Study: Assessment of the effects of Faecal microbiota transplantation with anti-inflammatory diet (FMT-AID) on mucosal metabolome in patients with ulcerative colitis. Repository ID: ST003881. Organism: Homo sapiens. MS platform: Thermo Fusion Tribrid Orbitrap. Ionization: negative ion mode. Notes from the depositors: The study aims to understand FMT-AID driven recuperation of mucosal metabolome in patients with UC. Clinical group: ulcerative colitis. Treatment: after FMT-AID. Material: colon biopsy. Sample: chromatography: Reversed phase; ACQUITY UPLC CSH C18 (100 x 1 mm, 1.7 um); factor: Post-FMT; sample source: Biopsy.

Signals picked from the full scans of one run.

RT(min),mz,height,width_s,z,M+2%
6.87,90.9941,3.7e4,17,-,-
6.87,344.1829,2.9e4,16,-,-
6.87,454.1836,2.7e4,10,-,-
6.87,241.1197,2.2e4,9,-,-
6.87,334.9742,1.6e4,51,-,-
6.87,417.0942,1.6e4,26,-,-
6.87,301.0185,1.3e4,44,-,-
6.87,250.0724,1.0e4,10,-,-
6.90,243.1716,1.1e5,10,1,-
6.90,543.2791,2.0e4,7,-,-
6.90,243.1239,2.0e4,16,-,-
6.90,387.0836,2.0e4,35,-,-
6.90,678.2969,1.5e4,7,-,-
6.90,630.3109,1.5e4,7,-,-
6.90,178.0146,1.4e4,104,-,-
6.90,184.0617,9.7e3,42,-,-
6.93,194.0170,1.5e5,9,1,-
6.93,299.1502,4.5e4,9,-,-
6.93,333.9983,2.6e4,47,-,-
6.93,262.0209,1.4e4,40,-,-
6.93,89.0336,1.1e4,99,-,-
6.96,264.0396,9.4e4,9,-,-
6.96,266.0364,3.5e4,17,-,-
6.96,196.0461,1.7e4,49,-,-
6.96,413.9735,1.4e4,44,-,-
6.96,701.3632,1.3e4,14,-,-
6.96,447.1049,1.2e4,39,-,-
6.96,223.0363,1.1e4,9,-,-
6.96,203.0867,1.1e4,49,-,-
6.99,363.1452,1.2e5,9,-,-
6.99,154.0145,2.4e4,37,-,-
6.99,193.7497,2.0e4,21,-,-
6.99,206.0821,2.0e4,10,-,-
6.99,515.2839,1.9e4,9,-,-
6.99,194.3440,1.8e4,33,-,-
6.99,316.1879,1.6e4,7,-,-
6.99,347.9795,1.6e4,86,-,-
6.99,382.0548,1.3e4,37,-,-
6.99,433.1732,1.2e4,7,-,-
7.02,173.5394,8.2e4,14,-,-
